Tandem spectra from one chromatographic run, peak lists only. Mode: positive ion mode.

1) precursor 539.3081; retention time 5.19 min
#m/e, intensity
133.084, 1000
177.110, 545
124.079, 540
89.058, 514
102.067, 381
146.091, 271
144.074, 197
188.101, 191
166.087, 188
221.133, 162
168.104, 152
80.054, 148
254.140, 133
210.115, 131
87.042, 120
162.110, 102
137.061, 92
190.116, 92
73.028, 75
232.126, 74
131.069, 71
155.098, 71
143.065, 67
525.280, 65
199.091, 65
219.110, 65
537.333, 63
199.121, 60
174.069, 56
393.204, 53
134.088, 53
457.330, 50
161.060, 46
233.787, 45
437.222, 44
271.125, 43

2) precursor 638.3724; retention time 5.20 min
#m/e, intensity
133.085, 1000
89.059, 778
177.112, 593
102.067, 453
124.080, 340
146.093, 305
166.089, 236
144.076, 236
188.103, 173
80.054, 171
87.043, 169
221.137, 134
155.098, 132
210.116, 131
254.142, 125
73.028, 124
232.129, 115
113.059, 84
117.090, 81
175.094, 79
635.356, 79
190.120, 71
199.125, 71
134.089, 70
168.108, 67
635.189, 67
265.161, 65
235.792, 59
276.154, 57
131.069, 57
437.233, 46
635.687, 41
309.186, 39
613.338, 39
73.065, 39
393.213, 38

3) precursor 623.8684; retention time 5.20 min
#m/e, intensity
622.028, 1000
133.086, 153
89.059, 127
540.005, 122
177.111, 87
124.080, 60
102.068, 52
73.029, 50
144.077, 44
166.090, 39
477.987, 38
87.044, 35
558.016, 34
80.054, 33

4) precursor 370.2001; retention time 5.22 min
#m/e, intensity
132.011, 1000
86.005, 491
264.177, 463
310.183, 340
119.084, 219
109.100, 197
81.069, 165
324.199, 154
95.085, 153
91.052, 148
133.101, 148
146.027, 141
100.971, 139
159.115, 135
157.100, 132
105.069, 131
221.135, 109
370.202, 108
79.054, 106
131.084, 106
123.027, 104
97.010, 96
355.259, 93
185.135, 87
161.137, 86
88.037, 85
201.168, 74
227.173, 72
273.187, 71
133.013, 71
209.135, 68
195.121, 64
160.042, 63
265.180, 61
147.114, 59
183.114, 59

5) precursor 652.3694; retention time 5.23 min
#m/e, intensity
133.086, 1000
89.059, 582
177.112, 563
124.080, 431
102.067, 350
146.093, 307
144.077, 306
166.089, 263
188.102, 189
221.137, 186
155.099, 164
210.116, 153
168.107, 139
232.128, 131
199.125, 103
73.028, 98
80.053, 96
238.108, 91
117.090, 80
254.142, 78
175.094, 77
131.070, 76
87.044, 75
361.211, 73
279.818, 70
265.162, 66
190.120, 65
73.065, 60
178.116, 55
113.059, 51
481.260, 50
134.088, 49
236.128, 45
164.106, 45
525.289, 44
569.312, 41

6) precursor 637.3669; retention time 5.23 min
#m/e, intensity
133.085, 1000
177.111, 521
89.059, 511
124.080, 395
146.093, 272
102.067, 254
166.089, 249
144.077, 216
155.098, 207
221.139, 174
188.103, 165
87.043, 151
232.128, 129
168.106, 121
80.053, 97
73.028, 85
210.116, 84
254.143, 76
393.209, 71
175.093, 70
190.119, 66
265.144, 63
265.160, 60
117.090, 60
635.188, 58
131.069, 57
635.354, 56
634.347, 50
199.124, 50
219.123, 48
613.339, 45
437.233, 44
134.088, 43
191.768, 42
283.175, 37
481.259, 35

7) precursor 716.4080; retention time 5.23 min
#m/e, intensity
133.085, 1000
177.111, 597
89.059, 433
124.080, 358
146.092, 335
221.138, 330
102.067, 309
155.099, 237
210.116, 220
144.075, 219
166.089, 218
188.102, 217
199.123, 210
168.106, 150
87.043, 137
80.053, 130
73.028, 128
117.091, 126
190.120, 118
232.127, 98
175.095, 92
265.164, 88
131.071, 86
235.793, 79
113.060, 76
134.088, 69
178.112, 60
254.141, 53
212.131, 49
276.155, 46
309.170, 44
701.386, 44
193.114, 43
243.151, 41
353.213, 41
115.075, 41

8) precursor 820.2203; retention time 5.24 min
#m/e, intensity
133.085, 1000
177.113, 616
89.059, 314
155.097, 255
124.080, 187
87.043, 180
117.090, 175
102.067, 168
243.151, 155
168.105, 140
221.140, 140
166.087, 135
190.121, 130
146.094, 124
134.088, 113
131.073, 112
232.129, 101
265.163, 100
199.122, 92
144.076, 90
175.093, 85
210.123, 85
157.084, 81
235.793, 75
113.059, 72
212.135, 72
245.137, 65
219.116, 64
293.188, 63
161.118, 61
437.229, 61
441.270, 61
251.815, 56
267.150, 55
442.285, 54
491.294, 52

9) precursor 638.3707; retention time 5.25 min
#m/e, intensity
133.086, 1000
89.059, 710
177.112, 556
124.080, 466
102.066, 448
144.076, 264
166.090, 209
146.093, 202
188.102, 179
80.054, 160
210.117, 145
221.136, 144
155.099, 143
87.043, 138
168.106, 121
73.028, 118
232.130, 113
254.143, 92
117.090, 79
134.089, 72
265.164, 68
199.127, 63
178.113, 57
175.095, 52
190.119, 49
131.070, 46
635.182, 46
111.071, 45
212.133, 41
613.343, 39
219.120, 38
635.359, 38
113.059, 38
73.065, 37
481.265, 36
569.313, 35

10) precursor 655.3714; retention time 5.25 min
#m/e, intensity
133.085, 1000
177.112, 641
89.059, 469
124.080, 375
102.067, 323
146.093, 320
221.137, 203
144.076, 189
166.089, 186
188.103, 179
155.099, 130
210.114, 122
80.054, 109
168.107, 100
87.043, 94
232.128, 92
131.069, 89
134.089, 87
117.091, 75
190.119, 73
254.142, 66
178.116, 62
199.123, 62
73.028, 58
175.093, 48
243.149, 45
569.311, 43
265.160, 38
238.106, 38
157.084, 37
137.063, 36
613.342, 35
113.060, 35
235.792, 34
525.289, 34
309.189, 33

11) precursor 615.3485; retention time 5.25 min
#m/e, intensity
133.085, 1000
89.059, 629
177.112, 581
124.080, 544
102.067, 315
146.093, 315
166.090, 271
144.076, 225
221.138, 224
188.103, 200
80.054, 194
199.124, 123
232.130, 118
210.116, 117
613.339, 116
155.098, 107
87.044, 103
73.027, 96
168.107, 95
265.161, 83
131.069, 74
117.091, 63
569.313, 60
134.089, 55
254.143, 52
613.177, 51
393.209, 51
235.794, 50
283.173, 46
175.093, 42
276.157, 42
191.770, 38
236.121, 37
349.185, 35
113.058, 35
137.062, 34

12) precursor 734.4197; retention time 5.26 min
#m/e, intensity
133.085, 1000
177.112, 793
124.080, 428
146.094, 385
89.060, 381
188.103, 346
221.136, 318
144.076, 311
166.090, 259
155.099, 258
199.124, 207
102.067, 201
168.105, 187
117.092, 158
87.044, 142
254.144, 138
80.053, 131
175.094, 120
210.113, 120
232.125, 120
265.168, 103
243.154, 86
113.060, 84
134.088, 77
73.027, 74
219.121, 71
279.818, 70
178.113, 69
309.177, 68
73.067, 67
190.120, 66
131.069, 65
191.769, 63
199.095, 59
143.068, 57
161.118, 54

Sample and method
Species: Homo sapiens
MS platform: maXis
Preparation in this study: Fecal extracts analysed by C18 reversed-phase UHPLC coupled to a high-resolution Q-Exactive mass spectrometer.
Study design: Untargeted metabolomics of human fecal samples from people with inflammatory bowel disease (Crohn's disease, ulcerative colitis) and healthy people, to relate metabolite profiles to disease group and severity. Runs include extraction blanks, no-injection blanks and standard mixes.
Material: feces
Clinical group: Crohn's disease
Study: IBD Severity Part 2 Human Samples
